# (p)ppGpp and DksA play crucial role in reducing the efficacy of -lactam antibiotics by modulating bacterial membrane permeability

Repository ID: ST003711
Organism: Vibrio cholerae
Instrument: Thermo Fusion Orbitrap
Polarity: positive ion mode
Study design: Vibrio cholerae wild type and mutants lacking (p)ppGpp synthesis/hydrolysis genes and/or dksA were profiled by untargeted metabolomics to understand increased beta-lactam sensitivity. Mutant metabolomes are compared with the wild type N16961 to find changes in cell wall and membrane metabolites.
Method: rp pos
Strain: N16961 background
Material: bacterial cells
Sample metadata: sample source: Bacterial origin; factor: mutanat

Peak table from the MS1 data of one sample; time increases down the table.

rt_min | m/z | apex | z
4.59 | 419.214 | 1.1e4 | -
4.59 | 361.208 | 8.1e3 | -
4.59 | 163.061 | 7.3e3 | -
4.59 | 229.216 | 4.7e3 | -
4.59 | 137.060 | 4.1e3 | -
4.62 | 302.172 | 1.5e4 | -
4.62 | 144.066 | 1.5e4 | -
4.62 | 304.133 | 1.4e4 | -
4.62 | 343.198 | 1.4e4 | -
4.62 | 347.193 | 1.3e4 | -
4.62 | 385.695 | 1.2e4 | -
4.62 | 537.174 | 7.7e3 | -
4.62 | 110.105 | 5.9e3 | -
4.62 | 136.105 | 5.0e3 | -
4.62 | 118.050 | 4.8e3 | -
4.62 | 139.050 | 4.1e3 | -
4.62 | 181.002 | 4.1e3 | -
4.65 | 345.213 | 4.5e4 | -
4.65 | 547.165 | 4.1e4 | -
4.65 | 121.008 | 2.4e4 | -
4.65 | 290.171 | 2.3e4 | -
4.65 | 317.182 | 1.7e4 | -
4.65 | 479.243 | 1.5e4 | -
4.65 | 390.187 | 8.5e3 | -
4.65 | 385.256 | 8.4e3 | -
4.65 | 526.685 | 6.8e3 | -
4.65 | 214.090 | 6.7e3 | -
4.65 | 313.274 | 6.1e3 | -
4.65 | 175.133 | 5.8e3 | -
4.65 | 213.160 | 5.8e3 | -
4.65 | 163.112 | 5.3e3 | -
4.65 | 225.196 | 4.9e3 | -
4.65 | 464.130 | 4.0e3 | -
4.68 | 217.180 | 2.1e4 | -
4.68 | 139.075 | 1.9e4 | -
4.68 | 120.981 | 1.3e4 | -
4.68 | 331.198 | 1.1e4 | -
4.68 | 181.987 | 1.1e4 | -
4.68 | 145.050 | 6.3e3 | -
4.68 | 307.191 | 4.8e3 | -
4.71 | 545.236 | 4.7e4 | -
4.71 | 246.145 | 2.6e4 | -
4.71 | 183.101 | 9.4e3 | -
4.71 | 151.045 | 5.9e3 | -
4.71 | 163.039 | 5.6e3 | -
4.71 | 195.138 | 5.2e3 | -
4.71 | 281.248 | 5.1e3 | -
4.74 | 389.203 | 8.4e3 | -
4.74 | 280.994 | 7.1e3 | -
4.74 | 344.182 | 7.1e3 | -
4.74 | 149.133 | 6.6e3 | -
4.74 | 158.081 | 3.8e3 | -
4.77 | 403.219 | 1.5e4 | -
4.77 | 243.134 | 1.3e4 | -
4.77 | 311.160 | 1.2e4 | -
4.77 | 349.198 | 1.2e4 | -
4.77 | 563.555 | 6.9e3 | -
4.77 | 390.111 | 6.9e3 | -
4.77 | 278.135 | 4.8e3 | -
4.77 | 113.019 | 3.8e3 | -
4.80 | 537.099 | 4.8e4 | -
4.80 | 162.991 | 2.6e4 | -
4.80 | 548.090 | 1.9e4 | -
4.80 | 590.704 | 1.4e4 | -
4.80 | 115.039 | 6.8e3 | -
4.80 | 125.133 | 5.8e3 | -
4.83 | 517.754 | 3.8e4 | -
4.83 | 167.013 | 2.5e4 | -
4.83 | 187.071 | 1.8e4 | -
4.83 | 130.965 | 1.1e4 | -
4.83 | 376.154 | 8.9e3 | -
4.83 | 147.014 | 7.7e3 | -
4.83 | 400.146 | 5.2e3 | -
4.83 | 159.065 | 5.1e3 | -
4.83 | 166.985 | 4.8e3 | -
4.83 | 136.076 | 4.5e3 | -
4.86 | 318.166 | 4.3e4 | -
4.86 | 215.066 | 2.9e4 | -
4.86 | 250.103 | 2.4e4 | -
4.86 | 348.682 | 1.3e4 | -
4.86 | 135.023 | 8.3e3 | -
4.86 | 239.095 | 4.4e3 | -
4.89 | 449.256 | 2.4e4 | -
4.89 | 274.176 | 1.9e4 | -
4.89 | 271.033 | 1.4e4 | -
4.89 | 286.176 | 1.4e4 | -
4.89 | 559.272 | 6.1e3 | -
4.89 | 146.081 | 3.9e3 | -
4.91 | 477.219 | 3.5e4 | -
4.91 | 217.105 | 2.9e4 | -
4.91 | 504.267 | 1.8e4 | -
4.91 | 195.123 | 1.7e4 | -
4.91 | 298.082 | 1.3e4 | -
4.91 | 181.071 | 6.6e3 | -
4.91 | 479.144 | 5.2e3 | -
4.91 | 213.221 | 4.1e3 | -
4.94 | 359.229 | 2.2e4 | -
4.94 | 508.107 | 2.0e4 | -
4.94 | 497.618 | 1.7e4 | -
4.94 | 212.121 | 1.6e4 | -
4.94 | 655.226 | 8.4e3 | -
4.94 | 137.060 | 5.4e3 | -
4.94 | 265.253 | 4.9e3 | -
4.94 | 255.268 | 4.8e3 | -
4.94 | 253.253 | 4.6e3 | -
4.94 | 171.174 | 4.1e3 | -
4.97 | 247.129 | 4.3e4 | -
4.97 | 367.872 | 3.6e4 | 3
4.97 | 374.204 | 3.2e4 | -
4.97 | 325.224 | 2.2e4 | -
4.97 | 316.684 | 1.4e4 | -
4.97 | 565.812 | 9.2e3 | -
5.00 | 243.134 | 4.2e4 | -
5.00 | 521.335 | 3.5e4 | -
5.00 | 233.059 | 1.8e4 | -
5.00 | 130.965 | 1.2e4 | -
5.00 | 208.178 | 6.2e3 | -
5.00 | 123.003 | 5.0e3 | -
5.00 | 235.246 | 4.9e3 | -
5.00 | 199.133 | 4.9e3 | -
5.00 | 174.128 | 4.8e3 | -
5.00 | 163.112 | 4.8e3 | -
5.00 | 241.180 | 4.3e3 | -
5.03 | 664.172 | 4.7e4 | -
5.03 | 304.187 | 3.4e4 | -
5.03 | 437.562 | 2.7e4 | -
5.03 | 427.378 | 1.2e4 | -
5.03 | 422.222 | 1.0e4 | -
5.03 | 421.322 | 5.4e3 | -
5.03 | 224.067 | 4.7e3 | -
5.06 | 183.102 | 9.2e3 | -
5.06 | 84.045 | 7.8e3 | -
5.06 | 372.319 | 6.6e3 | -
5.06 | 100.112 | 5.9e3 | -
5.06 | 237.183 | 5.0e3 | -
5.06 | 241.205 | 4.8e3 | -
5.06 | 122.089 | 3.5e3 | -
5.09 | 316.187 | 4.4e4 | -
5.09 | 293.171 | 2.7e4 | -
5.09 | 141.091 | 9.9e3 | -
5.09 | 128.071 | 6.6e3 | -
5.09 | 440.566 | 6.5e3 | -
5.09 | 213.149 | 5.8e3 | -
5.09 | 165.127 | 5.7e3 | -
5.09 | 169.086 | 5.5e3 | -
5.09 | 255.196 | 5.1e3 | -
5.09 | 185.042 | 4.6e3 | -
5.09 | 86.060 | 4.6e3 | -
5.09 | 226.159 | 4.5e3 | -
5.09 | 332.280 | 4.4e3 | -
5.12 | 389.203 | 1.9e4 | -
5.12 | 325.103 | 1.1e4 | -
5.12 | 441.729 | 1.0e4 | 2
5.12 | 344.182 | 7.0e3 | -
5.12 | 285.279 | 4.8e3 | -
5.12 | 394.347 | 4.2e3 | -
5.15 | 499.780 | 4.1e4 | 2
5.15 | 581.759 | 3.3e4 | 2
5.15 | 159.102 | 5.5e3 | -
5.15 | 193.120 | 4.7e3 | -
5.18 | 447.245 | 1.7e4 | -
5.18 | 391.234 | 7.4e3 | -
5.18 | 228.663 | 6.0e3 | -
5.18 | 149.096 | 5.3e3 | -
5.18 | 86.097 | 4.6e3 | -
5.21 | 517.262 | 2.5e4 | -
5.21 | 359.265 | 1.1e4 | -
5.21 | 163.148 | 4.8e3 | -
5.21 | 237.184 | 4.7e3 | -
5.21 | 161.096 | 4.0e3 | -
5.21 | 70.065 | 4.0e3 | -
5.24 | 241.216 | 1.8e4 | -
5.24 | 387.272 | 1.0e4 | -
5.24 | 313.214 | 4.9e3 | -
5.24 | 163.039 | 4.7e3 | -
5.27 | 433.230 | 3.7e4 | -
5.27 | 376.616 | 3.6e4 | -
5.27 | 524.259 | 2.9e4 | -
5.27 | 316.212 | 2.8e4 | -
5.27 | 247.640 | 2.2e4 | -
5.27 | 785.832 | 2.1e4 | -
5.27 | 643.802 | 1.9e4 | 2
5.27 | 387.607 | 1.7e4 | -
5.27 | 384.598 | 1.5e4 | -
5.27 | 181.029 | 1.4e4 | -
5.27 | 213.160 | 8.5e3 | -
5.27 | 183.101 | 7.8e3 | -
5.27 | 248.967 | 5.9e3 | -
5.27 | 299.126 | 5.3e3 | -
5.27 | 313.274 | 5.0e3 | -
5.27 | 187.096 | 4.9e3 | -
5.27 | 222.112 | 4.5e3 | -
5.27 | 118.050 | 3.9e3 | -
5.30 | 348.177 | 2.2e4 | -
5.30 | 339.239 | 2.1e4 | -
5.30 | 331.198 | 1.6e4 | -
5.30 | 265.196 | 1.4e4 | 2
5.30 | 112.120 | 8.9e3 | -
5.30 | 132.066 | 7.7e3 | -
5.30 | 130.086 | 7.5e3 | -
